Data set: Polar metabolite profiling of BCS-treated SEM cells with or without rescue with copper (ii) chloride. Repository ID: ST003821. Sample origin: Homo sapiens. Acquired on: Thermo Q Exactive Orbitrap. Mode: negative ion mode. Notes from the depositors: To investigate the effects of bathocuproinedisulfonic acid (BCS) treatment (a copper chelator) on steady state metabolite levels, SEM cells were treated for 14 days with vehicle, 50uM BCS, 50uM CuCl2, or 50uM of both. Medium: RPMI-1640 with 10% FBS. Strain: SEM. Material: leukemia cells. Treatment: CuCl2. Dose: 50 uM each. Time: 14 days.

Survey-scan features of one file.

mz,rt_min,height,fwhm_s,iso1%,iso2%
245.971,0.15,4.9e5,23,-,-
134.895,0.22,1.3e5,18,-,-
137.941,0.26,1.4e6,82,-,-
184.938,0.33,1.9e5,91,-,-
136.948,0.33,1.3e5,50,-,-
139.938,0.35,2.1e5,74,-,-
121.029,0.38,1.0e6,17,-,-
166.054,0.54,1.6e6,25,-,-
143.108,0.68,9.5e5,17,-,-
121.029,0.91,8.7e5,7,-,-
121.029,1.33,1.0e6,29,-,-
166.054,1.59,1.7e6,57,-,-
534.302,1.69,4.5e5,6,25,-
865.510,1.69,4.3e5,8,56,-
675.283,1.69,1.1e5,5,-,-
465.305,1.71,1.9e5,6,30,-
647.250,1.71,1.8e5,6,37,-
747.521,1.72,1.1e6,9,-,-
819.523,1.72,2.9e5,8,53,-
773.539,1.72,2.4e5,6,-,-
409.263,1.72,1.2e5,4,-,-
484.305,1.74,1.6e6,6,27,5
473.282,1.74,2.2e5,5,-,-
836.551,1.74,1.6e6,9,63,-
883.540,1.74,1.6e6,9,49,-
339.200,1.74,1.4e6,9,-,-
626.274,1.74,6.7e5,7,-,-
812.549,1.74,6.2e5,9,51,-
909.555,1.74,5.4e5,7,-,-
810.534,1.74,5.3e5,6,-,-
913.586,1.74,4.0e5,6,-,-
311.296,1.76,1.3e5,3,-,-
863.572,1.77,1.3e6,9,43,-
861.556,1.77,1.1e6,7,59,-
786.534,1.77,8.5e5,9,-,-
760.519,1.77,8.4e5,6,-,-
911.569,1.77,6.2e5,9,-,-
282.281,1.77,4.4e5,4,-,-
98.398,1.77,3.4e5,6,-,-
406.277,1.77,1.3e5,3,-,-
750.550,1.79,1.3e6,9,44,-
284.260,1.79,1.3e6,7,17,-
312.291,1.79,1.2e6,7,-,-
764.529,1.79,1.0e6,9,-,-
748.533,1.79,9.8e5,12,45,-
265.148,1.79,9.5e5,5,-,-
774.550,1.79,9.2e5,9,66,-
268.983,1.79,8.2e5,7,-,-
87.045,1.79,4.7e5,32,-,-
522.922,1.79,4.0e5,3,-,-
422.751,1.79,3.3e5,5,-,-
426.988,1.81,1.3e6,9,-,-
281.249,1.81,1.3e6,10,30,-
269.248,1.81,1.1e6,10,-,-
393.769,1.81,5.1e5,5,70,-
455.971,1.82,1.7e6,10,-,-
766.545,1.82,1.5e6,12,57,-
735.177,1.82,8.4e5,7,-,-
722.516,1.82,6.0e5,12,-,-
225.010,1.82,6.0e5,7,-,-
230.994,1.82,5.9e5,12,-,-
791.548,1.82,4.3e5,7,-,-
341.179,1.82,3.0e5,6,-,-
289.980,1.83,4.4e5,7,-,-
289.024,1.83,2.5e5,10,-,-
456.966,1.84,1.3e6,6,-,-
105.751,1.84,1.2e6,10,-,-
290.990,1.84,1.1e6,7,-,-
241.218,1.84,1.0e6,8,-,-
94.753,1.84,1.0e6,10,-,-
868.576,1.84,9.9e5,12,-,-
409.984,1.84,8.2e5,12,-,-
815.032,1.84,8.1e5,7,-,-
108.003,1.84,7.9e5,4,-,-
894.592,1.84,7.3e5,9,-,-
262.988,1.84,4.2e5,9,-,-
164.018,1.84,3.9e5,10,-,-
297.243,1.84,3.7e5,7,-,-
447.135,1.86,1.4e6,10,29,-
294.179,1.86,1.1e6,11,-,-
257.990,1.86,8.2e5,8,-,-
318.998,1.86,6.8e5,7,-,-
316.011,1.86,4.0e5,7,-,-
792.545,1.86,1.9e6,16,45,-
185.969,1.86,1.6e6,12,-,-
422.766,1.86,1.6e6,10,-,-
123.999,1.86,1.4e6,13,-,-
305.019,1.86,1.4e6,8,-,-
420.033,1.86,1.2e6,5,-,-
151.981,1.86,1.2e6,10,-,-
423.220,1.86,1.1e6,8,-,-
179.017,1.86,9.4e5,10,-,-
383.000,1.86,8.8e5,10,-,-
819.563,1.86,8.5e5,7,-,-
210.041,1.86,8.2e5,12,-,-
742.542,1.86,7.8e5,15,-,-
363.978,1.86,7.5e5,9,-,-
336.328,1.86,7.1e5,9,-,-
154.996,1.86,5.8e5,9,-,-
182.028,1.86,5.3e5,7,-,-
229.986,1.86,5.2e5,5,-,-
227.997,1.86,5.1e5,7,-,-
418.805,1.86,5.1e5,10,-,-
486.941,1.86,4.0e5,9,-,-
154.984,1.86,3.5e5,9,-,-
227.202,1.88,1.8e6,8,14,-
410.978,1.88,1.0e6,9,-,-
299.202,1.89,1.4e6,8,-,-
212.002,1.89,1.4e6,12,-,-
168.966,1.89,1.1e6,12,-,-
339.255,1.89,9.5e5,7,-,-
423.238,1.89,8.9e5,6,-,-
832.988,1.89,8.9e5,9,-,-
226.006,1.89,8.4e5,10,-,-
122.991,1.89,8.0e5,12,-,-
352.981,1.89,8.0e5,15,-,-
379.211,1.89,7.6e5,6,-,-
135.986,1.89,7.3e5,10,-,-
485.991,1.89,6.6e5,10,-,-
308.990,1.89,5.8e5,12,-,-
698.009,1.89,5.5e5,4,-,-
213.186,1.89,5.3e5,12,-,-
506.978,1.89,4.9e5,12,-,-
233.155,1.89,4.8e5,12,-,-
392.028,1.89,4.7e5,8,-,-
261.996,1.89,4.6e5,9,-,-
311.223,1.89,3.8e5,6,-,-
171.988,1.89,3.4e5,6,-,-
257.981,1.89,2.8e5,7,-,-
848.609,1.91,2.1e6,28,48,16
393.022,1.91,1.6e6,9,-,-
199.170,1.91,1.6e6,12,-,-
223.028,1.91,9.3e5,10,-,-
870.593,1.91,7.2e5,18,-,-
354.102,1.91,5.1e5,8,-,-
110.991,1.91,4.8e5,7,-,-
244.017,1.91,4.4e5,7,-,-
313.239,1.91,3.9e5,8,-,-
386.074,1.91,3.6e5,6,-,-
275.998,1.91,3.5e5,6,-,-
321.208,1.91,3.4e5,9,-,-
236.106,1.91,2.8e5,7,-,-
241.181,1.91,2.0e5,6,-,-
313.181,1.93,9.5e5,8,-,-
338.107,1.93,2.6e5,6,-,-
550.962,1.94,1.9e6,12,-,-
456.973,1.94,1.8e6,10,24,40
239.060,1.94,1.6e6,7,-,-
349.978,1.94,1.3e6,10,-,-
818.561,1.94,9.4e5,15,-,-
258.008,1.94,9.2e5,7,-,-
193.008,1.94,8.6e5,9,-,-
332.974,1.94,6.0e5,12,-,-
794.557,1.94,5.1e5,15,-,-
790.545,1.94,3.7e5,13,-,-
344.979,1.94,2.6e5,3,-,-
335.187,1.94,2.3e5,16,-,-
351.989,1.94,2.0e5,9,-,-
288.045,1.94,2.0e5,14,-,-
293.140,1.94,2.0e5,5,-,-
301.145,1.94,1.7e5,4,-,-
311.150,1.94,1.4e5,6,-,-
551.958,1.96,8.5e5,12,-,-
251.165,1.96,3.0e5,13,-,-
295.228,1.96,1.7e5,4,-,-
526.257,1.96,1.4e5,6,-,-
297.170,1.96,1.1e5,9,-,-
185.155,1.96,1.1e6,10,-,-
269.139,1.96,7.2e5,10,-,-
744.558,1.96,7.0e5,35,-,-
251.483,1.96,6.6e5,10,-,-
205.160,1.96,5.8e5,12,-,-
137.941,1.96,4.8e5,98,-,-
249.150,1.96,4.6e5,9,-,-
503.973,1.96,4.5e5,10,30,-
505.186,1.96,4.1e5,9,42,-
297.047,1.96,3.9e5,91,-,-
301.218,1.96,3.8e5,8,-,-
521.182,1.96,3.7e5,9,-,-
240.034,1.96,3.3e5,6,-,-
264.160,1.96,2.8e5,18,-,-
402.022,1.96,2.5e5,6,-,-
85.029,1.96,2.0e5,6,-,-
227.166,1.96,1.7e5,5,-,-
552.273,1.96,1.7e5,9,-,-
315.254,1.96,1.6e5,7,-,-
325.203,1.96,1.6e5,15,-,-
381.950,1.96,1.4e5,4,-,-
285.207,1.96,1.3e5,6,-,-
337.239,1.96,1.3e5,9,-,-
673.486,1.98,1.6e5,12,-,-
639.901,1.98,7.3e5,11,27,-
273.478,1.98,5.9e5,7,-,-
347.187,1.98,4.7e5,18,-,-
528.274,1.98,3.7e5,9,38,-
253.145,1.98,3.6e5,10,-,-
457.976,1.98,3.6e5,8,-,-
277.145,1.98,3.6e5,32,-,-
351.218,1.98,3.6e5,15,-,-
499.100,1.98,3.2e5,9,-,-
872.607,1.98,3.1e5,16,-,-
806.560,1.98,3.0e5,10,-,-
209.155,1.98,2.5e5,7,-,-
515.991,1.98,2.2e5,8,-,-
832.575,1.98,2.2e5,9,-,-
295.155,1.98,1.9e5,9,-,-
255.160,1.98,1.9e5,11,-,-
281.139,1.98,1.9e5,13,-,-
274.476,1.98,1.9e5,4,-,-
281.176,1.98,1.8e5,9,-,-
307.192,1.98,1.8e5,10,-,-
323.150,1.98,1.8e5,10,-,-
356.120,1.98,1.5e5,10,-,-
247.170,1.98,1.2e5,6,-,-
243.196,1.98,1.1e5,4,-,-
376.973,2.00,5.2e5,10,-,-
345.172,2.00,2.3e5,9,-,-
551.192,2.00,1.8e5,9,-,-
355.249,2.00,1.7e5,12,-,-
485.084,2.00,1.6e5,10,-,-
763.567,2.01,1.3e6,16,46,-
138.002,2.01,1.2e6,9,-,-
860.616,2.01,5.5e5,13,53,20
226.181,2.01,5.5e5,10,-,-
770.059,2.01,3.9e5,6,-,-
789.554,2.01,3.4e5,16,-,-
124.023,2.01,2.4e5,9,-,-
716.527,2.01,2.1e5,7,-,-
299.165,2.01,2.1e5,7,-,-
353.234,2.01,1.9e5,9,-,-
386.934,2.01,1.6e5,8,-,-
270.207,2.01,1.3e5,8,-,-
321.171,2.01,1.3e5,10,-,-
337.166,2.01,1.1e5,10,-,-
355.119,2.03,4.0e5,12,-,-
355.966,2.03,1.7e5,8,-,-
300.045,2.03,1.5e5,6,-,-
313.145,2.03,1.5e5,7,-,-
239.165,2.03,1.3e5,6,-,-
288.994,2.03,1.2e5,6,-,-
305.176,2.03,1.1e5,13,-,-
464.315,2.03,1.0e5,9,-,-
357.135,2.03,6.0e5,16,-,-
349.203,2.03,5.6e5,30,24,-
317.213,2.03,4.5e5,12,24,-
123.015,2.03,4.2e5,9,-,-
262.064,2.03,3.7e5,8,-,-
213.150,2.03,2.5e5,10,-,-
303.161,2.03,2.4e5,7,-,-
751.555,2.03,2.2e5,19,-,-
140.018,2.03,2.2e5,7,-,-
768.559,2.03,2.2e5,13,-,-
225.150,2.03,1.6e5,13,-,-
305.140,2.03,1.5e5,14,-,-
616.474,2.03,1.5e5,15,-,-
237.150,2.03,1.4e5,6,-,-
264.061,2.03,1.4e5,6,-,-
349.167,2.03,1.4e5,9,-,-
591.944,2.05,7.8e5,10,25,-
498.289,2.05,5.9e5,9,32,-
331.192,2.05,5.7e5,25,-,-
356.959,2.05,4.8e5,9,-,-
371.114,2.05,4.0e5,9,-,-
480.310,2.05,2.6e5,9,30,-
569.205,2.05,2.5e5,11,37,-
337.202,2.05,1.8e5,18,-,-
263.165,2.05,1.5e5,8,-,-
349.238,2.05,1.3e5,7,-,-
315.197,2.06,1.9e6,12,22,-
354.962,2.06,1.2e6,9,-,-
166.041,2.06,1.0e6,9,-,-
584.358,2.06,4.6e5,9,33,-
201.113,2.06,4.2e5,10,-,-
177.092,2.06,3.7e5,12,-,-
253.181,2.06,3.3e5,7,-,-
303.948,2.06,2.6e5,6,-,-
362.958,2.06,2.4e5,9,-,-
153.092,2.06,2.3e5,12,-,-
316.040,2.06,1.8e5,9,-,-
301.011,2.06,1.5e5,9,-,-
331.156,2.06,1.3e5,6,-,-
251.129,2.06,1.3e5,10,-,-
896.607,2.06,1.2e5,7,-,-
247.054,2.06,1.2e5,9,-,-
823.588,2.06,1.2e5,9,-,-
371.046,2.06,1.2e5,7,-,-
149.010,2.08,1.2e6,9,-,-
279.045,2.08,1.1e6,7,12,-
323.035,2.08,5.5e5,7,14,-
173.118,2.08,5.1e5,9,-,-
553.207,2.08,3.7e5,9,28,-
318.968,2.08,3.3e5,9,-,-
327.218,2.08,2.6e5,15,-,-
555.226,2.08,2.4e5,12,-,-
582.343,2.08,1.8e5,9,-,-
255.124,2.08,1.5e5,13,-,-
291.045,2.08,1.1e5,4,-,-
229.959,2.10,3.5e5,20,-,-
593.942,2.10,1.5e5,10,-,-
242.052,2.10,1.3e5,7,-,-
344.027,2.11,1.5e6,7,12,8
329.176,2.11,1.0e6,8,25,-
329.234,2.11,7.3e5,8,20,-
163.113,2.11,3.6e5,91,-,-
575.950,2.11,3.1e5,10,-,-
471.069,2.11,2.3e5,9,27,-
463.064,2.11,2.0e5,10,-,-
169.124,2.11,1.8e5,19,-,-
282.021,2.11,1.5e5,6,-,-
874.623,2.11,1.5e5,16,-,-
341.197,2.11,1.3e5,13,-,-
241.108,2.11,1.3e5,21,-,-
309.062,2.11,1.2e5,9,-,-
255.114,2.11,1.1e5,3,-,-
249.047,2.11,1.1e5,6,-,-
312.019,2.11,1.1e5,6,-,-
557.241,2.13,1.8e5,8,-,-
249.171,2.13,1.4e5,12,-,-
513.177,2.13,1.3e5,9,-,-
329.140,2.13,4.9e5,9,26,-
141.092,2.13,4.5e5,9,-,-
359.151,2.13,3.0e5,16,-,-
482.255,2.13,2.9e5,12,38,-
170.986,2.13,2.8e5,7,-,-
214.018,2.13,2.8e5,7,-,-
556.328,2.13,2.8e5,9,30,-
209.046,2.13,2.7e5,9,-,-
155.108,2.13,2.3e5,22,-,-
225.113,2.13,1.9e5,15,-,-
155.071,2.13,1.8e5,25,-,-
127.113,2.13,1.7e5,6,-,-
249.077,2.13,1.4e5,7,-,-
272.050,2.13,1.4e5,10,-,-
139.077,2.13,1.1e5,9,-,-
287.129,2.13,1.0e5,9,-,-
289.145,2.15,2.2e5,12,-,-
291.124,2.15,1.3e5,8,-,-
283.155,2.15,1.1e5,24,-,-
307.112,2.15,1.0e5,6,-,-
393.982,2.16,1.7e6,8,12,-
197.996,2.16,1.5e6,9,-,-
224.039,2.16,5.2e5,6,-,-
199.994,2.16,4.8e5,7,-,-
237.125,2.16,4.6e5,29,-,-
378.023,2.16,3.7e5,8,-,-
154.006,2.16,3.5e5,7,-,-
272.063,2.16,3.2e5,6,-,-
136.040,2.16,3.0e5,7,-,-
289.932,2.16,2.5e5,7,-,-
268.029,2.16,2.5e5,7,-,-
497.181,2.16,2.2e5,9,21,-
465.019,2.16,2.2e5,7,-,-
527.007,2.16,2.1e5,12,23,14
185.987,2.16,1.8e5,6,-,-
182.010,2.16,1.8e5,78,-,-
315.161,2.16,1.8e5,10,-,-
197.118,2.16,1.5e5,18,-,-
227.129,2.16,1.5e5,22,-,-
254.023,2.16,1.5e5,7,-,-
254.052,2.16,1.3e5,4,-,-
225.992,2.16,1.3e5,7,-,-
213.077,2.16,1.2e5,27,-,-
273.150,2.16,1.2e5,9,-,-
263.023,2.16,1.1e5,7,-,-
349.992,2.18,1.6e5,7,-,-
377.161,2.18,1.1e5,9,-,-
195.030,2.18,1.7e6,7,9,-
361.166,2.18,8.3e5,9,24,-
571.220,2.18,5.0e5,11,-,-
225.008,2.18,3.4e5,7,-,-
185.118,2.18,3.4e5,18,-,-
187.007,2.18,2.1e5,7,-,-
389.126,2.18,1.8e5,11,-,-
693.260,2.18,1.5e5,15,45,-
172.106,2.18,1.4e5,16,-,-
221.046,2.18,1.4e5,9,-,-
521.994,2.18,1.3e5,10,-,-
118.005,2.18,1.1e5,10,-,-
335.041,2.18,1.1e5,7,-,-
356.027,2.20,2.8e5,7,23,-
268.073,2.20,1.2e5,6,-,-
182.038,2.21,1.0e6,9,-,-
178.010,2.21,7.3e5,7,-,-
184.017,2.21,3.3e5,9,-,-
159.103,2.21,3.2e5,15,-,-
184.035,2.21,3.1e5,9,-,-
275.165,2.21,3.0e5,7,24,-
517.989,2.21,2.8e5,10,22,35
321.001,2.21,2.6e5,9,-,-
199.098,2.21,2.3e5,25,-,-
197.009,2.21,1.7e5,6,-,-
233.039,2.21,1.7e5,10,-,-
343.119,2.21,1.7e5,15,-,-
197.082,2.21,1.6e5,21,-,-
150.015,2.21,1.6e5,6,-,-
489.026,2.21,1.3e5,9,49,-
213.113,2.21,1.3e5,15,-,-
294.983,2.21,1.3e5,16,-,-
167.108,2.21,1.2e5,12,-,-
314.051,2.21,1.1e5,6,-,-
